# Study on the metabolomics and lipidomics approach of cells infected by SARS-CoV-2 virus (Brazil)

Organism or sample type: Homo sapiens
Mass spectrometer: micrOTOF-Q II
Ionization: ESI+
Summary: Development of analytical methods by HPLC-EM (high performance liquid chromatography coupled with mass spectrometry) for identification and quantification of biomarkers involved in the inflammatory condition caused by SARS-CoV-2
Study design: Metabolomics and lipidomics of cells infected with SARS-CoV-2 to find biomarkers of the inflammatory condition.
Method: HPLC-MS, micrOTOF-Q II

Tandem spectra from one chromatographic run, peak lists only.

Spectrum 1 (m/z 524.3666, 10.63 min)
(86.0934, 6) (98.9766, 17) (104.1052, 13) (105.1042, 5) (124.9981, 65) (125.9973, 4) (184.0750, 5) (327.1978, 100) (327.3612, 5) (328.1923, 9) (343.0317, 4) (352.3149, 6) (381.2489, 5) (507.3482, 5) (509.4020, 10) (522.3370, 12) (522.5988, 12) (524.3624, 70)

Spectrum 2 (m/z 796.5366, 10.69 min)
(98.9786, 4) (104.0987, 3) (183.8981, 2) (420.3692, 3) (479.3167, 3) (484.2878, 3) (508.1299, 2) (526.3131, 4) (592.3790, 2) (614.4783, 3) (616.5189, 2) (655.5458, 10) (656.5739, 5) (737.4524, 17) (738.4675, 21) (740.4974, 5) (793.7654, 3) (796.5477, 100)

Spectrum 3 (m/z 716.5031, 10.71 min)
(95.0755, 7) (97.0590, 4) (108.0940, 4) (109.0979, 4) (123.1158, 4) (124.9957, 14) (269.0460, 3) (309.2246, 4) (462.2469, 3) (573.4933, 16) (574.3588, 3) (574.5036, 13) (575.5014, 100) (576.5077, 45) (577.5242, 5) (578.5229, 4) (714.4832, 26) (716.4933, 74)

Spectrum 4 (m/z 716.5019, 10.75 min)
(95.0804, 7) (100.0744, 3) (104.0985, 4) (125.0091, 3) (184.0739, 14) (282.2705, 5) (306.2893, 4) (313.3065, 4) (573.4847, 17) (574.4959, 10) (575.4984, 100) (575.9710, 4) (576.5027, 57) (577.5341, 9) (672.4328, 4) (713.4487, 8) (714.4615, 13) (716.4922, 82)

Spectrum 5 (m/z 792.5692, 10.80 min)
(104.0961, 11) (123.1139, 7) (130.0755, 7) (146.9751, 7) (162.9666, 7) (184.1026, 7) (283.9915, 9) (360.0130, 8) (597.4615, 7) (630.6453, 8) (651.5286, 47) (651.7308, 9) (652.5234, 53) (654.5238, 15) (655.6025, 8) (737.4396, 28) (780.5687, 13) (792.5752, 100)

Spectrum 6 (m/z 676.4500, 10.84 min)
(124.9972, 20) (184.0702, 6) (198.1341, 4) (276.2783, 4) (306.2592, 5) (323.1577, 4) (346.0037, 4) (473.3621, 3) (499.0567, 3) (502.3223, 6) (533.4149, 12) (534.4907, 6) (658.3973, 4) (659.4049, 4) (661.4299, 7) (673.4428, 9) (674.4456, 45) (676.4437, 100)

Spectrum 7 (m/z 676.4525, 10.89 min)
(95.0736, 3) (104.1032, 6) (125.0021, 7) (184.0712, 5) (289.8701, 5) (309.1780, 2) (340.1315, 2) (354.2796, 4) (369.9325, 3) (459.2444, 2) (550.1550, 3) (560.3597, 4) (614.3369, 3) (658.4479, 6) (659.4390, 2) (661.4261, 5) (674.4349, 47) (676.4490, 100)

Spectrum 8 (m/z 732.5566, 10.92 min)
(98.9786, 1) (104.0994, 5) (124.9989, 9) (126.0193, 1) (184.0789, 9) (186.1013, 1) (397.1446, 1) (477.3458, 1) (485.4720, 1) (547.3193, 1) (587.8609, 1) (712.4580, 1) (713.6204, 1) (715.4676, 1) (729.5854, 9) (730.2023, 1) (730.5804, 15) (732.5523, 100)

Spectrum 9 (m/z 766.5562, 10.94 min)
(95.0833, 9) (104.0974, 12) (184.0730, 21) (597.4663, 10) (623.4919, 95) (624.5026, 42) (625.5219, 45) (626.5100, 23) (627.5287, 37) (628.5243, 22) (629.5486, 26) (721.4615, 9) (754.5321, 10) (758.5671, 100) (759.5836, 23) (760.5316, 12) (763.5991, 10) (764.5161, 18)

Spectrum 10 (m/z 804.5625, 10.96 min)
(104.0993, 8) (107.0957, 12) (124.9994, 59) (147.9739, 9) (184.0819, 23) (465.4046, 9) (466.2603, 9) (530.3500, 9) (544.6527, 10) (623.5210, 9) (625.3383, 10) (650.4395, 34) (745.4318, 10) (747.4819, 43) (748.5154, 19) (761.5251, 9) (788.5428, 19) (804.5696, 100)

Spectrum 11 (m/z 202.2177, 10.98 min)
(51.0775, 3) (98.0970, 4) (100.1047, 49) (101.1100, 3) (102.0902, 4) (114.9223, 1) (118.9553, 2) (142.1596, 100) (143.1617, 18) (146.1516, 3) (185.2026, 3)

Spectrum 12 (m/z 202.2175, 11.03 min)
(98.0888, 1) (100.1081, 100) (101.1238, 2) (128.1401, 4) (142.0738, 1) (142.1564, 59) (143.0242, 2) (143.1587, 19) (143.9967, 1) (146.1499, 4) (147.1571, 5) (202.2142, 5)

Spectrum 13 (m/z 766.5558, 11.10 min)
(91.0446, 8) (105.0683, 7) (124.9954, 13) (146.9696, 10) (184.0717, 8) (363.2810, 9) (623.5078, 100) (624.5070, 69) (625.5213, 48) (626.5121, 32) (627.5479, 24) (628.5325, 19) (629.5440, 17) (630.5353, 7) (721.5020, 10) (758.5617, 93) (759.5527, 38) (764.5021, 49)

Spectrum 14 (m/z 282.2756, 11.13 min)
(93.0669, 41) (95.0809, 100) (96.0922, 28) (97.0899, 85) (100.0707, 80) (100.1352, 21) (107.0783, 64) (109.0977, 75) (111.1146, 69) (114.0882, 83) (121.0936, 50) (125.0954, 19) (128.1024, 34) (135.1436, 23) (139.1216, 17) (265.2466, 50) (266.0999, 18) (266.2428, 22)

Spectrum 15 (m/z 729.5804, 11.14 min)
(98.9804, 4) (104.1121, 3) (109.1021, 6) (124.9971, 35) (167.1636, 3) (184.0706, 27) (264.2527, 4) (339.2722, 3) (496.3510, 3) (585.4761, 4) (588.5372, 3) (589.6600, 5) (591.5248, 4) (633.4509, 3) (669.3359, 3) (703.8205, 3) (727.5790, 12) (729.5850, 100)

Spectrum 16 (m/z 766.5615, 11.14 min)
(104.1108, 4) (109.1047, 5) (121.0941, 4) (124.9904, 4) (126.0090, 3) (184.0747, 6) (623.4983, 53) (624.5029, 35) (625.5156, 40) (626.5175, 17) (627.5181, 11) (629.5298, 20) (721.5066, 5) (758.5643, 35) (759.5652, 13) (763.4887, 4) (764.5040, 7) (766.5680, 100)

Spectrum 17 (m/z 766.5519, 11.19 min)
(95.0804, 8) (105.0699, 6) (107.0787, 6) (124.9954, 10) (480.3091, 5) (623.4981, 100) (624.5113, 45) (625.5118, 72) (626.5194, 34) (627.5264, 29) (627.6773, 6) (629.5461, 21) (721.4819, 7) (754.5570, 5) (758.5646, 39) (759.5718, 15) (760.5837, 5) (764.5140, 16)

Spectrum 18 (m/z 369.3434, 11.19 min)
(95.0768, 6) (101.0665, 5) (105.0715, 36) (107.0874, 19) (117.0627, 6) (123.1217, 3) (135.1485, 6) (136.1062, 5) (147.1208, 4) (189.1426, 4) (198.8610, 4) (271.2392, 5) (281.2643, 5) (287.3360, 3) (288.2632, 4) (313.2869, 4) (325.1702, 4) (369.3464, 100)

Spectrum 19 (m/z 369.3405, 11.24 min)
(91.0490, 47) (95.0845, 100) (105.0716, 57) (107.0838, 56) (109.1039, 31) (111.0439, 27) (119.0796, 56) (120.0830, 37) (121.0993, 52) (161.1437, 23) (165.1679, 24) (221.2126, 26) (264.2335, 69) (273.2434, 37) (273.3257, 29) (299.2426, 25) (313.2763, 26) (367.3379, 26)

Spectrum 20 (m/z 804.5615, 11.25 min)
(95.0819, 48) (109.0947, 46) (124.9903, 63) (184.0881, 100) (363.2792, 47) (387.4244, 32) (423.2999, 47) (527.2991, 29) (650.4240, 88) (651.4276, 46) (666.5695, 39) (690.4771, 48) (747.4928, 87) (748.4629, 43) (787.4473, 32) (788.5251, 97) (788.7091, 42) (789.5312, 35)

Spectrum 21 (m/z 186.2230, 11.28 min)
(130.1617, 100) (130.9188, 7) (131.1562, 11) (186.2191, 12)

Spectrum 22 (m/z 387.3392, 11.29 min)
(91.0477, 45) (95.0784, 94) (97.0929, 49) (105.0650, 100) (107.1061, 43) (109.0509, 41) (109.1072, 52) (111.0336, 37) (130.0499, 40) (147.0637, 46) (207.1815, 46) (281.2428, 93) (282.0070, 37) (299.2472, 71) (300.1923, 47) (333.3055, 33) (369.1208, 38) (373.1881, 44)

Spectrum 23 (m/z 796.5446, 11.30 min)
(84.0827, 6) (86.0835, 8) (98.9797, 7) (107.1089, 7) (124.9959, 6) (264.2520, 9) (291.2141, 9) (332.0968, 6) (363.0371, 9) (389.2433, 7) (409.3346, 15) (410.3172, 18) (410.4499, 6) (616.5076, 6) (655.5245, 7) (656.5634, 8) (737.4301, 21) (796.5408, 100)

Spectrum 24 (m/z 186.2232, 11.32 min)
(106.9013, 14) (128.1399, 49) (130.1597, 64) (131.1639, 28) (186.2235, 100)

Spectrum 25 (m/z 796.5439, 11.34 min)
(104.1021, 14) (117.0888, 5) (184.0724, 5) (322.2820, 6) (369.3236, 5) (409.3269, 9) (410.3506, 6) (411.3474, 6) (435.2746, 6) (438.3755, 7) (440.4434, 7) (493.3684, 5) (656.5720, 8) (716.5466, 6) (737.4493, 17) (746.4708, 5) (780.5696, 6) (796.5538, 100)

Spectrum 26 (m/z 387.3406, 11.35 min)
(91.0519, 49) (101.0545, 37) (107.0847, 50) (111.0452, 39) (111.1129, 28) (119.0153, 18) (122.8935, 22) (129.0498, 100) (264.9952, 39) (277.2033, 30) (281.2337, 51) (299.2536, 72) (324.3403, 32) (330.3465, 12) (358.3306, 25) (368.2483, 32) (369.3138, 10) (385.3125, 19)

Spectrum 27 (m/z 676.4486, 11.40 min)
(86.0875, 3) (104.1038, 3) (119.0794, 4) (124.9965, 13) (184.0805, 13) (279.2274, 4) (309.2876, 3) (369.3324, 3) (513.2535, 3) (534.4219, 3) (538.4134, 3) (542.3201, 3) (607.3892, 4) (614.3533, 5) (624.3591, 3) (673.4152, 6) (674.4345, 67) (676.4471, 100)

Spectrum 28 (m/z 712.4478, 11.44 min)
(91.0468, 2) (105.0795, 2) (107.0851, 2) (119.0842, 2) (313.2415, 2) (418.2078, 2) (507.5462, 2) (529.3760, 7) (573.4857, 32) (573.6317, 3) (574.4997, 10) (575.4952, 13) (621.4755, 2) (649.4543, 2) (653.3816, 24) (654.3780, 10) (655.3610, 2) (712.4470, 100)

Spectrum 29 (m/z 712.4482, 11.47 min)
(95.0798, 3) (305.2751, 3) (342.7494, 3) (508.3861, 3) (529.3858, 7) (530.3756, 2) (573.4858, 25) (574.4911, 10) (575.4998, 13) (621.4683, 3) (630.4149, 3) (650.4277, 3) (652.4528, 3) (653.3769, 38) (654.3752, 5) (655.3871, 3) (710.4178, 6) (712.4511, 100)

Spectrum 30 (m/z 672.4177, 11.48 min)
(109.0974, 10) (184.0697, 4) (347.3118, 3) (362.1179, 3) (458.2338, 3) (459.2607, 8) (489.3502, 15) (490.3435, 3) (531.4154, 3) (536.6134, 4) (613.3409, 37) (614.3438, 11) (615.3047, 3) (629.1734, 4) (655.5451, 3) (657.5836, 4) (670.5841, 3) (672.4240, 100)

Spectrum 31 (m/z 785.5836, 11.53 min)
(104.1041, 1) (124.9980, 4) (184.0757, 3) (186.0743, 1) (726.7097, 1) (785.5848, 100)

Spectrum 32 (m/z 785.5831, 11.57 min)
(98.9863, 1) (104.1070, 2) (109.1020, 1) (125.0002, 3) (184.0773, 5) (185.0819, 1) (365.2921, 1) (383.3102, 1) (502.3238, 1) (588.9648, 1) (602.4881, 1) (664.2722, 1) (667.7049, 1) (730.4285, 1) (771.5424, 1) (780.5675, 1) (781.5835, 1) (785.5847, 100)

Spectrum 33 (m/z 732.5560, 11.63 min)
(98.9747, 3) (104.1039, 5) (124.9977, 12) (184.0900, 6) (365.3163, 2) (383.3161, 2) (437.3600, 1) (671.3450, 2) (674.4202, 2) (713.5824, 3) (714.4895, 1) (715.4802, 4) (716.6660, 2) (717.4532, 1) (723.2633, 1) (729.5734, 8) (730.5691, 6) (732.5574, 100)

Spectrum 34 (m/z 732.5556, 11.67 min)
(98.9837, 5) (124.9960, 14) (184.0752, 13) (291.1980, 2) (295.2213, 2) (365.2879, 2) (562.2677, 3) (713.4532, 3) (713.5964, 2) (714.4502, 2) (714.5758, 2) (715.4761, 7) (715.7293, 2) (716.4692, 3) (728.5748, 2) (729.5922, 5) (730.5672, 9) (732.5586, 100)

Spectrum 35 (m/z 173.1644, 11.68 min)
(100.1022, 26) (130.1551, 100) (131.0074, 13)

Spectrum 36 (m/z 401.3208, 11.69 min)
(98.0891, 16) (100.1078, 37) (105.0667, 23) (107.0528, 27) (107.1113, 35) (157.0131, 22) (167.1005, 18) (277.2150, 23) (278.2043, 42) (295.2188, 100) (296.2136, 21) (299.1623, 19) (311.3825, 21) (313.2848, 19) (343.3637, 19) (351.3762, 23) (365.3031, 39) (386.2730, 17)

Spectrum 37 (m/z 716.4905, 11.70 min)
(119.0854, 6) (125.0032, 9) (184.0690, 12) (477.3612, 5) (480.2549, 5) (504.3716, 7) (535.5458, 5) (573.4969, 41) (574.4786, 25) (575.4949, 45) (576.5012, 17) (633.4147, 5) (673.4683, 8) (700.4484, 8) (701.4728, 11) (713.4302, 16) (714.4765, 33) (716.4867, 100)

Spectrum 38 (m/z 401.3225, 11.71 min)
(95.0789, 67) (100.1157, 29) (107.0776, 34) (113.0881, 39) (121.0985, 37) (129.0143, 36) (184.0791, 39) (277.2275, 100) (278.2185, 60) (279.2648, 26) (281.2462, 29) (293.2438, 39) (295.2208, 57) (296.2241, 26) (299.1610, 46) (345.9883, 26) (365.2960, 84) (384.1835, 29)

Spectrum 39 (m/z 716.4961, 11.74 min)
(98.9891, 3) (104.1059, 9) (125.0020, 9) (146.9785, 3) (184.0843, 5) (185.0730, 3) (408.2991, 3) (446.3760, 3) (477.3628, 4) (573.4840, 10) (574.4964, 8) (575.4985, 31) (576.4850, 10) (584.4260, 3) (701.4402, 7) (713.4523, 6) (714.4639, 40) (716.4896, 100)

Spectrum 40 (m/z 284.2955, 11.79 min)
(118.0655, 3) (133.8633, 1) (254.1275, 2) (256.1144, 1) (266.2137, 1) (267.1607, 2) (284.2955, 100)

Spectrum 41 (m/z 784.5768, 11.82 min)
(98.9810, 1) (104.1207, 1) (107.0835, 1) (124.9952, 7) (184.0802, 7) (251.1855, 1) (309.2792, 1) (365.3082, 1) (377.2068, 1) (503.3252, 1) (510.3727, 1) (522.3503, 1) (547.4349, 1) (599.6667, 1) (639.0475, 1) (683.0520, 1) (770.7531, 1) (784.5816, 100)

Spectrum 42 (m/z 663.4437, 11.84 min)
(327.0935, 14) (328.0934, 13) (341.1223, 14) (383.1378, 49) (384.1392, 13) (410.1994, 14) (439.1999, 32) (478.3282, 14) (537.3346, 72) (550.3475, 44) (569.3242, 13) (606.3953, 19) (607.3875, 39) (608.3902, 14) (621.4241, 23) (648.3982, 13) (649.4245, 100) (663.4407, 75)

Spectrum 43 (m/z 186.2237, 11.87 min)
(100.0448, 20) (113.1108, 11) (129.8423, 4) (130.1571, 100) (131.0655, 17)

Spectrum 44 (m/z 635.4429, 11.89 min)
(86.0865, 54) (124.9925, 41) (157.1214, 51) (287.7047, 55) (319.2291, 38) (335.2241, 48) (398.2994, 66) (424.3194, 41) (435.2832, 50) (466.3424, 44) (468.3318, 49) (493.3094, 41) (528.3655, 100) (546.1810, 46) (584.4011, 71) (585.3745, 53) (599.4947, 68) (633.4510, 89)

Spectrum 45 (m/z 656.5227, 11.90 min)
(283.1650, 10) (290.0274, 9) (302.3447, 9) (313.3740, 23) (357.3324, 22) (397.2422, 17) (415.2600, 30) (455.2074, 13) (459.2782, 37) (460.2704, 13) (465.3816, 9) (517.3807, 13) (595.4806, 12) (637.3270, 10) (639.5071, 100) (640.5015, 52) (641.5046, 22) (656.5241, 90)

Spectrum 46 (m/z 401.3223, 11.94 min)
(95.0802, 16) (97.0547, 32) (100.1132, 29) (105.0607, 17) (113.0943, 22) (129.0125, 30) (142.1648, 20) (243.1008, 14) (277.2106, 28) (281.2425, 12) (295.2163, 100) (296.2221, 15) (299.2647, 20) (365.2989, 45) (366.3186, 11) (384.2329, 14) (384.3402, 18) (399.3049, 13)

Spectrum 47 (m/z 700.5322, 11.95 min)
(115.0661, 18) (124.9913, 22) (291.2231, 17) (297.0774, 24) (299.7322, 15) (345.7234, 16) (355.0819, 21) (359.0307, 17) (371.0957, 34) (372.0996, 23) (429.1007, 17) (446.1049, 16) (503.3714, 17) (519.3748, 14) (644.4940, 16) (683.5278, 100) (684.5250, 42) (685.5312, 19)

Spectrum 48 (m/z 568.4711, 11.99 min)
(133.0831, 21) (265.1479, 14) (277.2206, 14) (286.0984, 17) (298.3404, 15) (313.3003, 30) (314.2997, 15) (316.3180, 13) (327.2024, 48) (371.2204, 100) (372.2267, 43) (507.4410, 19) (551.4454, 93) (552.4695, 35) (553.5281, 15) (566.4126, 15) (566.6153, 20) (568.4758, 13)

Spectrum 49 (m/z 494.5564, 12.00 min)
(129.0496, 2) (153.0105, 2) (270.3235, 2) (271.1803, 2) (282.0984, 2) (283.1753, 14) (284.1748, 2) (285.1121, 3) (288.1299, 1) (299.3411, 1) (349.1595, 1) (451.1761, 2) (476.4082, 2) (479.3991, 2) (491.9682, 1) (492.3712, 1) (492.4792, 1) (494.5597, 100)

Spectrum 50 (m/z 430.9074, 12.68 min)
(158.9667, 100) (294.9315, 58) (295.9418, 20) (392.3336, 18) (429.2918, 31)

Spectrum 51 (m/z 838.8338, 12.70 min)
(177.9850, 2) (294.9313, 6) (362.9522, 9) (430.9092, 100) (431.6520, 3) (431.9214, 19) (432.6817, 2) (432.9189, 14) (434.4280, 2) (441.0997, 3) (445.4879, 6) (498.9182, 3) (500.9102, 6) (566.8974, 10) (567.8828, 3) (570.2836, 3) (635.8705, 3) (705.4865, 3)

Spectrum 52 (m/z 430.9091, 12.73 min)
(158.8367, 4) (158.9577, 100) (160.9634, 21) (294.9508, 21) (295.9411, 21) (316.7546, 6) (365.1119, 15) (399.7689, 5) (428.1667, 3)

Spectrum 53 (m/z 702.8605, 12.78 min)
(158.9651, 13) (294.9401, 15) (362.9187, 4) (430.9126, 100) (431.9410, 2) (432.9220, 1) (448.9205, 2)

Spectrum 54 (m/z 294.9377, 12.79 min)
(114.2727, 7) (158.9642, 100) (159.9574, 3) (206.5224, 14) (257.7245, 15)

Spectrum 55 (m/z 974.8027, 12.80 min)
(158.9691, 5) (159.9614, 7) (294.9336, 4) (362.9188, 3) (430.9108, 100) (431.9129, 32) (432.9190, 6) (471.9083, 2) (472.9118, 3) (561.0735, 3) (566.8886, 11) (567.8730, 2) (568.8823, 4) (702.8801, 6) (703.9736, 3) (704.8669, 3) (827.6701, 4) (840.8066, 2)

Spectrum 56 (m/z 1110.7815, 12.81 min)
(158.9697, 12) (294.9318, 4) (362.9365, 2) (430.9092, 100) (431.9136, 4) (432.8985, 1) (566.8865, 32) (567.8903, 2) (643.2563, 1) (702.8630, 29) (703.8693, 3) (838.8362, 56) (839.8322, 10) (974.8200, 7) (1110.7787, 2)

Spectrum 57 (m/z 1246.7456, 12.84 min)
(158.9595, 5) (294.9359, 5) (295.9383, 2) (347.8173, 1) (430.9142, 100) (431.9185, 7) (432.9290, 3) (499.7997, 1) (566.8969, 4) (702.8636, 41) (703.8924, 3) (838.8342, 25) (839.8376, 4) (974.8094, 52) (975.8016, 7) (1110.7889, 6) (1111.0347, 1) (1111.8009, 2)

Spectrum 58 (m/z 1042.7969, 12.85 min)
(294.9246, 4) (361.2766, 4) (362.9258, 100) (363.4310, 6) (363.9294, 6) (364.9476, 5) (430.9043, 38) (494.0684, 10) (498.8934, 42) (566.8976, 9) (567.8813, 8) (634.8632, 47) (635.0418, 6) (635.8829, 6) (702.8721, 10) (770.8592, 64) (772.8243, 7) (837.4796, 5)

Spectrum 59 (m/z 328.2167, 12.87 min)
(98.0940, 100) (105.0306, 17) (173.9786, 5) (224.9948, 8) (294.8384, 2)

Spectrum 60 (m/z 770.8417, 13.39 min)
(90.9677, 2) (158.9510, 5) (252.9301, 1) (362.2820, 2) (362.7352, 2) (362.9261, 100) (363.9281, 11) (364.0953, 2) (364.9328, 5) (365.0852, 1) (371.1803, 2) (428.7289, 2) (430.9097, 25) (635.8945, 1) (657.3119, 1)

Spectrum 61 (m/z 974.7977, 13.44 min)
(125.8764, 1) (158.9696, 7) (209.7774, 2) (294.9545, 3) (430.9126, 100) (431.4374, 2) (431.9168, 31) (432.9115, 12) (435.8206, 1) (444.3482, 1) (448.9019, 1) (500.8703, 2) (566.8950, 5) (702.8782, 4) (703.8604, 3) (771.8277, 1) (838.8350, 5)

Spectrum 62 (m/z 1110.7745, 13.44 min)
(158.9632, 9) (294.9418, 4) (362.9207, 1) (430.9129, 100) (431.3845, 1) (431.9144, 5) (566.8830, 30) (567.8912, 3) (702.8665, 24) (703.8601, 3) (838.8369, 50) (839.8451, 4) (840.8367, 2) (974.8174, 5)

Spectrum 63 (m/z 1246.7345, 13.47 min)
(158.9634, 7) (294.9425, 4) (362.9261, 1) (430.9135, 100) (431.9159, 7) (432.9189, 4) (566.8822, 6) (634.8618, 1) (702.8621, 32) (703.8505, 6) (704.8630, 1) (838.8419, 26) (839.8290, 2) (974.8176, 41) (975.8198, 5) (976.8367, 1) (1110.7821, 5) (1246.7456, 3)

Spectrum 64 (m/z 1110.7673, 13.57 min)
(158.9662, 14) (294.9376, 2) (362.9337, 1) (430.9124, 100) (431.9071, 6) (566.8866, 38) (567.8937, 2) (634.8621, 1) (702.8647, 31) (703.8642, 2) (838.8368, 57) (839.8461, 6) (840.8320, 2) (974.8145, 5)

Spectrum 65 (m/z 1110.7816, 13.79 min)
(158.9636, 10) (294.9415, 6) (362.9137, 1) (430.9145, 100) (431.9205, 6) (432.9224, 1) (566.8889, 29) (567.8821, 3) (702.8672, 22) (703.8502, 5) (704.8591, 1) (838.8381, 37) (839.8386, 8) (840.0248, 1) (840.8396, 1) (974.8270, 5) (975.7845, 1) (1110.7961, 1)

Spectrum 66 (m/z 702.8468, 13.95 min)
(158.9654, 11) (294.9353, 12) (362.9218, 2) (430.9133, 100) (431.9206, 8) (432.9192, 2) (448.9141, 1)

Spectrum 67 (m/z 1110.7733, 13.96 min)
(158.9651, 12) (240.2381, 1) (294.9396, 5) (430.7446, 1) (430.9144, 100) (431.5045, 1) (431.9249, 9) (432.9087, 1) (566.8885, 35) (567.9044, 3) (702.8603, 27) (703.0627, 1) (703.8561, 3) (838.8342, 45) (839.8469, 8) (974.8135, 4) (975.8065, 3) (1110.7837, 2)

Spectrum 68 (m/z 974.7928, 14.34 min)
(158.9690, 4) (254.0979, 1) (279.2809, 1) (370.2081, 1) (429.2175, 1) (430.4525, 1) (430.9107, 100) (431.9147, 27) (432.9184, 11) (566.8901, 2) (567.9180, 1) (702.8715, 4) (703.8570, 5) (704.8643, 1) (830.0224, 1) (840.8426, 1) (951.4103, 1)

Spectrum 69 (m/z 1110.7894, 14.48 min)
(158.9625, 10) (294.9385, 2) (430.9136, 100) (431.4908, 1) (431.9142, 9) (432.9102, 1) (566.8896, 31) (567.8934, 3) (702.8634, 27) (703.8548, 3) (838.8378, 55) (839.8535, 6) (966.6188, 1) (974.8065, 5)

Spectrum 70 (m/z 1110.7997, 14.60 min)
(158.9649, 12) (294.9349, 7) (430.9131, 100) (431.9126, 5) (566.8875, 35) (567.8866, 5) (702.8694, 26) (703.8744, 3) (838.8389, 50) (839.8447, 8) (840.8629, 2) (974.8123, 7)

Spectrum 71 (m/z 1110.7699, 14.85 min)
(158.9666, 8) (294.9376, 6) (430.9120, 100) (431.9184, 8) (432.9206, 2) (448.9204, 1) (566.8886, 33) (567.8879, 3) (568.8854, 1) (702.8613, 22) (703.8608, 3) (838.8390, 53) (839.8383, 9) (840.8270, 3) (974.8096, 4) (975.0245, 1) (975.8181, 1)

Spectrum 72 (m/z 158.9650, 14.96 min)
(65.6692, 100) (125.3493, 58)

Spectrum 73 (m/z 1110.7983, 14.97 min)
(158.9624, 9) (294.9393, 5) (430.5153, 1) (430.9138, 100) (431.3232, 1) (431.9212, 9) (432.9102, 2) (566.8863, 28) (567.9019, 1) (702.8682, 28) (703.8537, 4) (838.8381, 58) (839.8459, 7) (840.8625, 2) (974.8087, 6)

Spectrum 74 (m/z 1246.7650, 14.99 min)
(158.9656, 10) (294.9367, 5) (357.6865, 1) (362.9254, 1) (430.9132, 100) (431.9156, 6) (432.9115, 1) (566.8881, 5) (702.8663, 25) (703.8591, 3) (838.8399, 18) (839.0903, 2) (839.8424, 4) (840.8680, 1) (974.8192, 38) (975.8041, 7) (976.8384, 2) (1110.8018, 8)
